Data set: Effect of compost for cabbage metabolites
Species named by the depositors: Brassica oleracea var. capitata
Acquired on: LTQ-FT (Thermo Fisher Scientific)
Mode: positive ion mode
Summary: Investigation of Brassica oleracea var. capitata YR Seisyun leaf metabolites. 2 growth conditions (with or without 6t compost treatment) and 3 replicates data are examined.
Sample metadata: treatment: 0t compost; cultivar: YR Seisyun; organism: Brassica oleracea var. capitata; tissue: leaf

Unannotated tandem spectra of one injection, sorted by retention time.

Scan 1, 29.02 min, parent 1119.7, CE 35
<pre>
mz 426.6 abund 0.09
mz 722.3 abund 0.23
mz 755.7 abund 0.20
mz 843.8 abund 0.26
mz 957.2 abund 0.33
mz 962.7 abund 0.16
mz 990.8 abund 0.50
mz 1055.5 abund 1.00
mz 1087.7 abund 0.25
mz 1091.0 abund 0.16
</pre>

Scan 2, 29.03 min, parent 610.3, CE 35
<pre>
mz 195.2 abund 0.15
mz 236.2 abund 0.07
mz 365.2 abund 0.12
mz 366.2 abund 0.05
mz 368.3 abund 0.11
mz 397.2 abund 1.00
mz 398.3 abund 0.25
mz 436.2 abund 0.15
mz 448.2 abund 0.99
mz 449.2 abund 0.25
mz 577.2 abund 0.27
mz 578.3 abund 0.08
</pre>

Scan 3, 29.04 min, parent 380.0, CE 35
<pre>
mz 311.9 abund 1.00
</pre>

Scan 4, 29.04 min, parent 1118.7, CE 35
<pre>
mz 335.3 abund 0.11
mz 664.3 abund 0.09
mz 776.1 abund 0.49
mz 794.3 abund 0.12
mz 795.2 abund 0.13
mz 809.3 abund 0.19
mz 838.5 abund 0.15
mz 938.2 abund 0.53
mz 955.2 abund 0.08
mz 956.3 abund 0.31
mz 1075.5 abund 0.40
mz 1076.3 abund 1.00
mz 1082.4 abund 0.41
mz 1100.4 abund 0.29
</pre>

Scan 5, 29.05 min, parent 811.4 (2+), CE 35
<pre>
mz 666.2 abund 0.12
mz 680.1 abund 0.47
mz 680.9 abund 0.09
mz 722.7 abund 0.09
mz 736.6 abund 1.00
mz 737.5 abund 0.17
mz 787.9 abund 0.08
mz 788.5 abund 0.11
mz 793.2 abund 0.06
mz 794.0 abund 0.05
mz 801.9 abund 0.05
mz 1065.5 abund 0.06
mz 1066.5 abund 0.05
mz 1164.5 abund 0.14
mz 1165.5 abund 0.10
mz 1221.7 abund 0.05
mz 1222.7 abund 0.04
</pre>

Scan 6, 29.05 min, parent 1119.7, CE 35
<pre>
mz 379.3 abund 0.26
mz 412.4 abund 0.31
mz 579.6 abund 0.24
mz 903.0 abund 1.00
mz 957.5 abund 0.20
mz 1022.9 abund 0.30
mz 1091.1 abund 0.21
mz 1102.1 abund 0.07
</pre>

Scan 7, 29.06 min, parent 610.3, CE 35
<pre>
mz 195.2 abund 0.14
mz 236.2 abund 0.07
mz 365.3 abund 0.11
mz 366.2 abund 0.06
mz 368.2 abund 0.10
mz 369.3 abund 0.04
mz 397.3 abund 1.00
mz 398.3 abund 0.25
mz 436.1 abund 0.15
mz 448.2 abund 0.96
mz 449.2 abund 0.28
mz 577.2 abund 0.22
mz 578.4 abund 0.08
mz 592.2 abund 0.04
</pre>

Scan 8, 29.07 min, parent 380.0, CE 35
<pre>
mz 311.9 abund 1.00
</pre>

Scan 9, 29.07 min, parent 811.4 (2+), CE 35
<pre>
mz 666.2 abund 0.15
mz 680.1 abund 0.64
mz 681.0 abund 0.12
mz 722.7 abund 0.16
mz 727.8 abund 0.05
mz 736.3 abund 0.56
mz 737.0 abund 1.00
mz 788.1 abund 0.21
mz 789.1 abund 0.05
mz 793.4 abund 0.10
mz 801.7 abund 0.07
mz 1065.4 abund 0.09
mz 1066.5 abund 0.08
mz 1164.6 abund 0.18
mz 1165.6 abund 0.16
mz 1166.5 abund 0.05
mz 1221.6 abund 0.06
mz 1222.6 abund 0.06
</pre>

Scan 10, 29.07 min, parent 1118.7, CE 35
<pre>
mz 372.3 abund 0.09
mz 418.9 abund 0.12
mz 426.1 abund 0.42
mz 779.6 abund 0.25
mz 855.8 abund 0.24
mz 882.4 abund 0.17
mz 920.7 abund 0.23
mz 934.2 abund 0.15
mz 938.4 abund 0.12
mz 945.7 abund 0.63
mz 956.4 abund 0.34
mz 984.2 abund 0.48
mz 989.5 abund 0.21
mz 1044.9 abund 0.49
mz 1075.4 abund 0.42
mz 1082.5 abund 0.22
mz 1098.1 abund 1.00
</pre>

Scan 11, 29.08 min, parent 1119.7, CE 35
<pre>
mz 397.9 abund 0.23
mz 489.4 abund 0.11
mz 692.2 abund 0.13
mz 793.3 abund 0.20
mz 795.6 abund 0.37
mz 859.4 abund 0.13
mz 878.2 abund 0.15
mz 939.4 abund 1.00
mz 990.5 abund 0.40
mz 1007.7 abund 0.35
mz 1092.6 abund 0.35
mz 1101.3 abund 0.44
</pre>

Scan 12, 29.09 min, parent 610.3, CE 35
<pre>
mz 195.1 abund 0.16
mz 236.2 abund 0.07
mz 365.3 abund 0.12
mz 368.2 abund 0.11
mz 397.3 abund 0.96
mz 398.3 abund 0.28
mz 436.2 abund 0.13
mz 448.2 abund 1.00
mz 449.2 abund 0.27
mz 577.3 abund 0.23
mz 578.4 abund 0.09
</pre>
